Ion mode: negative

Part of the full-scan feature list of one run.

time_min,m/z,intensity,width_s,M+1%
12.74,445.227,6.5e0,7,-
12.74,101.934,1.3e1,7,-
12.74,325.185,1.1e1,4,-
12.74,172.831,1.0e1,8,-
12.74,293.184,8.1e0,4,-
12.76,312.180,8.9e0,4,-
12.76,118.901,5.7e0,3,-
12.77,174.866,1.8e1,4,-
12.78,170.836,1.9e1,5,-
12.79,195.811,1.2e1,3,-
12.79,161.866,8.0e0,5,-
12.79,429.810,6.1e0,7,-
12.79,353.210,6.0e0,6,-
12.79,189.850,5.1e0,5,-
12.80,137.007,2.7e1,6,-
12.80,195.817,1.4e1,7,-
12.80,163.869,6.6e0,2,-
12.81,102.947,1.7e1,5,-
12.82,136.890,1.8e1,4,-
12.82,125.879,1.5e1,4,-
12.82,113.924,6.4e0,6,-
12.83,178.866,7.1e0,5,-
12.83,127.946,3.0e0,6,-
12.84,160.846,1.4e1,4,-
12.85,144.923,1.6e1,4,-
12.85,172.871,1.6e1,6,-
12.85,206.969,1.1e1,4,-
12.85,146.939,1.1e1,5,-
12.85,162.984,1.0e1,5,-
12.85,113.921,6.1e0,10,-
12.86,137.010,2.2e1,5,-
12.86,168.841,1.6e1,9,-
12.87,101.930,1.1e1,6,-
12.87,145.928,6.1e0,4,-
12.87,481.310,3.0e0,3,-
12.88,309.174,1.7e1,4,-
12.88,128.927,7.1e0,3,-
12.88,406.273,6.1e0,5,-
12.89,125.928,2.1e1,12,-
12.89,344.868,7.9e0,4,-
12.91,405.270,2.2e1,4,-
12.91,299.259,9.1e0,5,-
12.92,123.899,8.1e0,3,-
12.92,264.164,5.1e0,4,-
12.94,170.831,1.5e1,2,-
12.94,265.152,1.1e1,4,-
12.95,136.890,1.7e1,4,-
12.95,118.927,1.4e1,4,-
12.96,103.922,8.1e0,4,-
12.96,188.845,7.1e0,5,-
12.97,216.855,1.2e1,5,-
12.97,162.841,1.1e1,4,-
12.97,183.859,6.7e0,5,-
12.98,174.867,1.7e1,5,-
12.98,309.174,1.7e1,6,-
12.98,263.171,1.2e1,3,-
12.99,113.928,1.1e1,11,-
12.99,205.835,5.1e0,5,-
13.01,125.874,1.2e1,5,-
13.01,134.892,3.8e1,10,-
13.01,199.855,2.8e1,9,-
13.01,132.874,4.1e0,5,-
13.03,102.945,2.4e1,4,-
13.03,114.941,1.6e1,4,-
13.04,137.009,2.6e1,7,-
13.05,101.933,1.5e1,5,-
13.06,118.989,7.1e0,6,-
13.06,142.948,4.1e0,2,-
13.06,168.837,1.5e1,3,-
13.07,486.288,1.9e1,7,-
13.08,136.893,1.9e1,6,-
13.08,114.934,1.6e1,17,-
13.09,157.933,3.0e0,5,-
13.10,200.858,1.9e1,5,-
13.10,144.921,1.9e1,7,-
13.10,293.172,9.1e0,4,-
13.10,465.324,5.1e0,4,-
13.11,162.839,1.4e1,4,-
13.12,127.869,8.1e0,4,-
13.12,134.988,7.7e0,3,-
13.12,234.818,5.4e0,4,-
13.12,176.861,5.3e0,3,-
13.12,263.161,1.7e1,6,-
13.13,162.983,1.1e1,4,-
13.14,170.837,2.0e1,8,-
13.14,344.873,9.1e0,4,-
13.16,215.875,5.1e0,5,-
13.17,101.932,1.2e1,4,-
13.17,127.875,1.1e1,5,-
13.17,163.861,1.0e1,4,-
13.17,125.879,2.1e1,5,-
13.17,272.783,1.3e1,5,-
13.17,208.826,9.1e0,3,-
13.17,155.870,9.1e0,6,-
13.18,125.929,2.3e1,15,-
13.18,170.831,1.8e1,4,-
13.18,161.867,9.1e0,3,-
13.18,123.902,8.2e0,5,-
13.18,406.272,5.1e0,5,-
13.19,263.166,2.4e1,5,-
13.19,160.841,9.1e0,4,-
13.19,201.853,9.1e0,10,-
13.19,205.857,3.0e0,3,-
13.20,137.010,2.5e1,16,-
13.20,183.019,6.1e0,5,-
13.21,168.838,1.3e1,4,-
13.21,126.930,6.1e0,5,-
13.21,913.397,3.0e0,5,-
13.23,102.951,2.0e1,5,-
13.23,101.933,1.7e1,4,-
13.23,293.186,1.0e1,5,-
13.24,195.811,1.1e1,5,-
13.24,128.928,1.0e1,10,-
13.26,405.273,2.6e1,9,-
13.26,183.013,1.0e1,3,-
13.26,290.778,5.1e0,2,-
13.28,421.212,6.1e0,4,-
13.28,264.164,5.1e0,4,-
13.30,135.897,1.0e1,2,-
13.31,144.924,2.0e1,8,-
13.31,190.849,6.2e0,6,-
13.31,321.213,5.1e0,3,-
13.32,172.868,9.1e0,7,-
13.32,162.986,6.3e0,4,-
13.32,134.986,5.4e0,7,-
13.32,326.798,5.1e0,4,-
13.33,206.970,8.1e0,7,-
13.33,210.819,5.1e0,5,-
13.34,101.929,1.5e1,5,-
13.34,665.144,3.0e0,5,-
13.35,420.797,5.1e0,4,-
13.35,142.948,5.1e0,5,-
13.37,113.923,1.2e1,9,-
13.37,159.860,3.2e0,6,-
13.37,182.854,3.0e0,5,-
13.38,174.864,1.6e1,5,-
13.39,293.183,1.3e1,3,-
13.39,125.876,1.1e1,2,-
13.39,199.852,2.8e1,9,-
13.39,118.922,1.9e1,4,-
13.39,102.945,1.8e1,5,-
13.39,170.839,1.6e1,5,-
13.39,187.854,6.1e0,5,-
13.39,153.870,5.1e0,4,-
13.40,168.838,1.3e1,4,-
13.40,174.831,1.0e1,8,-
13.40,128.928,9.1e0,5,-
13.41,216.857,1.1e1,5,-
13.41,142.942,8.9e0,3,-
13.43,101.939,1.4e1,4,-
13.44,125.928,2.6e1,11,-
13.44,183.856,6.1e0,5,-
13.44,119.914,5.2e0,7,-
13.45,311.169,2.1e1,10,-
13.45,129.936,8.1e0,4,-
13.45,137.011,2.1e1,3,-
13.45,125.871,8.1e0,4,-
13.45,713.190,7.1e0,7,-
13.46,118.905,1.1e1,4,-
13.47,102.942,2.1e1,6,-
13.47,162.983,6.1e0,5,-
13.47,202.937,3.0e0,4,-
13.48,144.921,2.5e1,6,-
13.48,170.835,1.9e1,5,-
13.48,272.784,1.8e1,5,-
13.48,118.931,1.5e1,6,-
13.49,172.831,1.3e1,8,-
13.49,162.842,1.0e1,11,-
13.50,114.935,2.2e1,6,-
13.50,142.937,8.1e0,4,-
13.51,174.869,1.9e1,3,-
13.51,101.935,1.1e1,4,-
13.52,311.177,2.2e1,8,-
13.52,714.158,9.3e0,5,-
13.52,406.270,6.5e0,3,-
13.53,114.940,2.4e1,4,-
13.53,146.939,9.1e0,4,-
13.54,199.855,3.1e1,14,-
13.54,190.855,6.1e0,5,-
13.56,136.892,2.7e1,13,-
13.57,637.159,8.1e0,3,-
13.57,429.819,8.1e0,3,-
13.58,168.840,1.9e1,7,-
13.58,112.983,1.2e1,4,-
13.58,172.872,1.2e1,5,-
13.58,172.825,1.0e1,5,-
13.58,381.243,4.1e0,5,-
13.59,178.865,8.1e0,3,-
13.59,213.862,3.0e0,6,-
13.60,102.946,1.9e1,7,-
13.61,162.844,9.0e0,5,-
13.63,125.882,8.6e0,3,-
13.63,135.898,8.1e0,4,-
13.63,477.197,6.1e0,5,-
13.64,112.986,1.3e1,4,-
13.64,113.921,8.1e0,6,-
13.65,144.926,1.5e1,4,-
13.65,159.869,9.1e0,7,-
13.65,206.824,4.1e0,5,-
13.66,199.850,2.8e1,7,-
13.66,311.164,1.5e1,3,-
13.67,101.932,1.6e1,4,-
13.67,168.833,1.5e1,4,-
13.67,532.745,3.0e0,4,-
13.68,128.926,8.1e0,3,-
13.69,137.008,2.0e1,17,-
13.69,172.866,1.5e1,4,-
13.69,119.906,5.6e0,4,-
13.70,114.937,2.1e1,13,-
13.70,113.928,1.4e1,7,-
13.71,465.321,9.1e0,8,-
13.71,118.990,4.1e0,8,-
13.72,325.182,1.9e1,5,-
13.72,170.833,2.0e1,7,-
13.72,174.831,9.1e0,6,-
13.73,173.868,6.1e0,4,-
13.74,353.206,1.8e1,4,-
13.74,101.928,1.5e1,4,-
13.74,153.873,7.1e0,6,-
13.75,118.901,1.3e1,10,-
13.75,206.978,8.1e0,6,-
13.76,226.877,5.1e0,5,-
13.77,117.927,3.9e1,2,-
13.77,125.933,2.1e1,7,-
13.77,168.840,1.4e1,3,-
13.77,167.868,5.1e0,6,-
13.77,154.948,3.0e0,4,-
13.78,135.897,9.2e0,4,-
13.78,183.857,6.7e0,4,-
13.78,540.736,4.1e0,5,-
13.78,638.157,4.1e0,5,-
13.78,486.285,1.8e1,6,-
13.78,172.831,1.3e1,3,-
13.78,184.862,1.2e1,4,-
13.78,311.163,1.0e1,3,-
13.79,127.879,5.1e0,3,-
13.80,112.984,1.0e1,2,-
13.80,128.932,1.0e1,5,-
13.80,270.873,9.1e0,4,-
13.80,197.807,8.1e0,4,-
13.81,137.006,1.5e1,5,-
13.82,216.854,2.0e1,8,-
13.83,113.925,1.2e1,8,-
13.83,273.786,9.1e0,3,-
13.83,142.943,7.1e0,4,-
13.83,405.265,2.4e1,19,-
13.83,125.877,1.0e1,9,-
13.83,163.860,4.1e0,5,-
13.84,485.288,4.0e1,2,-
13.84,199.857,2.9e1,4,-
13.84,145.923,1.0e1,4,-
13.84,129.940,4.4e0,4,-
13.85,125.924,2.2e1,5,-
13.86,172.829,1.3e1,5,-
13.86,308.752,6.1e0,4,-
13.87,197.812,1.1e1,5,-
13.88,215.869,5.1e0,4,-
13.88,173.868,4.7e0,4,-
13.89,135.899,1.0e1,4,-
13.89,159.871,9.1e0,3,-
13.89,176.860,8.1e0,5,-
13.90,311.178,9.1e0,4,-
13.90,145.929,7.1e0,3,-
13.90,202.929,6.1e0,8,-
13.90,184.879,4.7e0,4,-
13.90,702.574,4.1e0,3,-
13.91,125.930,2.6e1,6,-
13.91,201.854,1.0e1,3,-
13.91,234.826,8.4e0,8,-
13.92,114.937,2.0e1,13,-
13.93,272.786,1.9e1,5,-
13.94,216.858,1.6e1,3,-
13.94,142.946,1.3e1,5,-
13.95,113.923,1.1e1,3,-
13.95,167.876,4.1e0,5,-
13.96,263.169,8.9e0,9,-
13.96,214.860,4.1e0,8,-
13.96,206.972,3.0e0,4,-
13.97,284.789,4.1e0,4,-
13.98,206.823,5.1e0,5,-
13.99,118.922,1.7e1,4,-
13.99,183.863,1.0e1,4,-
13.99,169.878,1.0e1,4,-
13.99,120.898,8.1e0,4,-
14.00,102.950,1.4e1,4,-
14.00,161.868,9.1e0,6,-
14.00,118.903,9.1e0,6,-
14.01,485.283,3.5e1,10,-
14.01,144.921,2.6e1,12,-
14.01,170.834,1.5e1,4,-
14.02,405.264,2.7e1,5,-
14.02,653.551,3.0e0,3,-
14.04,125.929,3.2e1,3,-
14.04,189.858,9.1e0,4,-
14.04,197.811,9.1e0,4,-
14.04,153.868,7.1e0,8,-
14.04,309.186,7.0e0,6,-
14.04,197.854,6.1e0,3,-
14.05,200.855,2.5e1,15,-
14.05,137.010,2.1e1,8,-
14.05,114.932,1.9e1,6,-
14.05,118.926,1.5e1,6,-
14.05,128.928,9.1e0,4,-
14.05,925.253,7.1e0,5,-
14.06,101.930,1.6e1,20,-
14.06,125.889,8.6e0,5,-
14.06,637.143,8.1e0,5,-
14.07,112.986,1.3e1,11,-
14.07,465.310,9.9e0,4,-
14.08,485.285,4.0e1,15,-
14.09,172.833,1.8e1,4,-
14.10,325.185,3.4e1,7,-
14.10,113.927,2.1e1,5,-
14.10,146.926,9.4e0,4,-
14.11,102.935,1.7e1,4,-
14.15,183.018,1.0e1,2,-
14.15,265.156,6.9e0,9,-
14.16,713.173,1.6e1,4,-
14.16,421.233,9.1e0,6,-
14.16,153.876,7.5e0,4,-
14.16,160.842,7.1e0,12,-
14.16,112.992,1.0e1,5,-
14.16,158.934,5.1e0,3,-
14.17,170.834,1.6e1,5,-
14.17,197.818,6.5e0,3,-
14.18,137.009,2.4e1,4,-
14.18,102.932,1.3e1,4,-
14.21,114.936,1.9e1,7,-
14.22,174.866,2.1e1,6,-
14.22,127.869,5.1e0,4,-
14.22,405.264,3.0e1,5,-
14.24,136.893,2.8e1,10,-
14.25,168.837,1.3e1,6,-
14.25,344.855,8.1e0,5,-
14.26,158.938,6.1e0,4,-
14.27,270.863,1.1e1,5,-
14.27,128.930,1.0e1,4,-
14.29,153.874,7.1e0,8,-
14.32,713.186,1.6e1,8,-
14.32,114.932,1.6e1,6,-
14.33,200.856,2.7e1,12,-
14.33,168.843,1.0e1,4,-
14.33,160.846,9.8e0,6,-
14.34,144.923,3.9e1,18,-
14.34,325.187,3.1e1,7,-
14.37,112.985,1.9e1,15,-
14.37,161.865,7.7e0,6,-
14.37,197.811,6.1e0,4,-
14.38,405.264,3.9e1,3,-
14.38,123.902,1.4e1,6,-
14.39,142.941,9.0e0,4,-
14.40,142.945,7.3e0,6,-
14.43,128.926,8.1e0,4,-
14.43,126.930,5.9e0,6,-
14.43,172.827,9.9e0,8,-
14.43,146.928,6.1e0,4,-
14.46,114.937,2.1e1,9,-
14.46,137.009,2.0e1,12,-
14.47,272.791,1.4e1,4,-
14.48,199.852,4.1e1,13,-
14.48,102.937,1.8e1,6,-
14.48,406.264,9.7e0,4,-
14.49,118.903,1.5e1,5,-
14.49,397.223,9.1e0,4,-
14.49,136.892,2.9e1,3,-
14.49,170.833,1.7e1,12,-
14.50,114.935,3.1e1,19,-
14.53,485.280,3.5e1,18,-
14.53,172.868,9.0e0,4,-
14.54,101.928,1.9e1,4,-
14.54,691.557,1.1e1,4,-
14.54,326.185,1.1e1,4,-
14.54,208.831,1.0e1,7,-
14.56,210.819,9.1e0,7,-
14.57,325.189,3.8e1,7,-
14.57,123.905,9.1e0,5,-
14.58,118.928,1.6e1,6,-
14.58,168.837,9.1e0,7,-
14.58,104.927,7.1e0,5,-
14.59,113.925,1.9e1,10,-
14.59,169.879,1.1e1,3,-
14.59,270.863,8.1e0,4,-
14.60,170.838,9.4e0,4,-
14.60,136.894,2.9e1,9,-
14.61,144.923,3.8e1,20,-
14.61,714.173,9.1e0,5,-
14.63,656.430,1.3e1,7,-
14.63,118.902,7.1e0,3,-
14.63,120.900,6.1e0,2,-
14.65,234.817,1.2e1,4,-
14.65,174.866,2.1e1,7,-
14.65,272.785,1.6e1,7,-
14.67,101.930,2.0e1,8,-
14.67,234.821,1.2e1,8,-
14.68,208.821,8.5e0,3,-
14.68,141.923,7.1e0,4,-
14.69,713.181,1.5e1,5,-
14.69,137.007,1.5e1,6,-
14.69,397.219,7.1e0,6,-
14.70,325.183,3.9e1,11,-
